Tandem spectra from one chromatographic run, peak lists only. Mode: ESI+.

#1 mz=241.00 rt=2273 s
# m/z,rel_int
213.994,0.81
223.978,1.00
232.005,0.98

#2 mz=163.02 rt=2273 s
# m/z,rel_int
61.922,0.02
105.034,0.17
121.008,0.05
121.065,0.03
139.019,0.12
163.019,1.00

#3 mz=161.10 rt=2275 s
# m/z,rel_int
88.076,0.09
113.984,0.06
117.062,0.06
119.020,0.24
133.065,0.12
161.097,1.00

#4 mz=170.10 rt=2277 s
# m/z,rel_int
72.045,0.18
83.086,0.03
89.072,0.45
92.050,0.04
170.097,1.00

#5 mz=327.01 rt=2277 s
# m/z,rel_int
71.076,0.03
94.121,0.03
98.985,1.00
174.993,0.60
251.001,0.25

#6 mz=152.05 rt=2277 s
# m/z,rel_int
52.037,0.01
56.928,0.01
58.066,0.13
59.074,0.19
72.883,0.01
152.048,1.00

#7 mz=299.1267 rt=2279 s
# m/z,rel_int
50.974,0.02
130.939,0.44
153.014,0.04
177.915,0.03
187.002,1.00
243.064,0.17

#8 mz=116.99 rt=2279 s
# m/z,rel_int
56.966,0.19
57.055,0.03
58.066,0.24
59.074,0.21
70.066,0.47
71.953,0.05
88.077,1.00
98.976,0.61
116.987,0.72

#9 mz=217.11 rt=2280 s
# m/z,rel_int
50.902,0.05
111.045,0.14
155.070,0.46
173.082,0.64
199.098,0.08
217.107,1.00

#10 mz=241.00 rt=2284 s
# m/z,rel_int
91.967,0.21
112.127,0.21
130.074,0.20
212.879,0.28
213.993,1.00
223.978,0.42
225.114,0.24
232.004,0.88

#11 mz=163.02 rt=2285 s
# m/z,rel_int
105.034,0.13
121.008,0.04
139.019,0.03
163.019,1.00

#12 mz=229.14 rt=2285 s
# m/z,rel_int
55.055,0.25
83.086,1.00
88.076,0.29
111.045,0.90
129.056,0.92
147.066,0.38

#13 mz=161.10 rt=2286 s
# m/z,rel_int
71.080,0.04
83.865,0.04
119.019,0.20
133.066,0.08
137.030,0.06
161.096,1.00

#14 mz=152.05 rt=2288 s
# m/z,rel_int
58.066,0.11
59.074,0.20
65.056,0.02
107.086,0.02
152.048,1.00

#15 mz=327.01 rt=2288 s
# m/z,rel_int
65.940,0.03
98.985,1.00
174.993,0.60
251.001,0.17
267.849,0.04
300.725,0.04

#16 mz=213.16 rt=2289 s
# m/z,rel_int
88.076,0.92
100.867,0.10
109.883,0.12
213.161,1.00

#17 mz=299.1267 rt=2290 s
# m/z,rel_int
57.071,0.04
59.025,0.03
97.933,0.03
130.939,0.43
153.014,0.07
187.002,1.00
243.064,0.21

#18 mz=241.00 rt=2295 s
# m/z,rel_int
89.043,0.24
212.889,0.29
213.993,1.00
223.978,0.56
232.003,0.39

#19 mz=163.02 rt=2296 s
# m/z,rel_int
50.981,0.02
64.891,0.03
75.981,0.03
105.034,0.19
121.009,0.05
139.019,0.12
145.007,0.04
163.019,1.00

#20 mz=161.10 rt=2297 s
# m/z,rel_int
64.995,0.05
77.000,0.05
119.020,0.30
133.066,0.12
161.097,1.00

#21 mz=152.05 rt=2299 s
# m/z,rel_int
58.066,0.15
59.074,0.18
69.945,0.01
107.086,0.02
112.048,0.01
145.027,0.01
152.048,1.00

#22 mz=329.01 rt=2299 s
# m/z,rel_int
98.985,1.00
174.992,0.37
176.990,0.13
252.998,0.16

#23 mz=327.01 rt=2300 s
# m/z,rel_int
98.985,1.00
166.194,0.04
174.993,0.60
230.119,0.05
251.001,0.22

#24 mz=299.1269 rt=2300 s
# m/z,rel_int
130.939,0.45
153.014,0.06
187.002,1.00
212.898,0.05
243.064,0.21
299.129,0.04

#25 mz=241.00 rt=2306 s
# m/z,rel_int
56.945,0.16
64.085,0.19
213.993,1.00
223.978,0.37
232.005,0.44

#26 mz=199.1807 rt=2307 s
# m/z,rel_int
69.071,0.14
74.097,1.00
95.061,0.03
100.076,0.35
111.117,0.12
154.136,0.03
199.181,0.81

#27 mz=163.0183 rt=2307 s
# m/z,rel_int
101.872,0.03
105.034,0.18
120.956,0.03
121.008,0.04
126.088,0.03
139.019,0.04
163.019,1.00

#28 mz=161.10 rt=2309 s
# m/z,rel_int
55.584,0.04
56.322,0.04
57.535,0.05
65.147,0.05
65.354,0.05
119.020,0.13
125.316,0.05
133.065,0.09
133.225,0.05
161.097,1.00

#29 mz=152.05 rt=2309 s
# m/z,rel_int
58.066,0.11
59.074,0.13
111.044,0.02
152.048,1.00

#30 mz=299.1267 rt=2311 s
# m/z,rel_int
57.071,0.04
59.896,0.03
83.971,0.03
130.939,0.49
153.013,0.06
187.002,1.00
243.065,0.15

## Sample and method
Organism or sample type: Nocardioides_sp
Acquired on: Q Exactive
Preparation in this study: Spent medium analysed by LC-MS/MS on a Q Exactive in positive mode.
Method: Q Exactive, positive mode, LC-MS/MS
Treatment: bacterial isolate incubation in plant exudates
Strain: URHA0020
Material: spent medium
Title: Avena isolates exudates uptake
Keywords: Avena, isolates, exudates, uptake
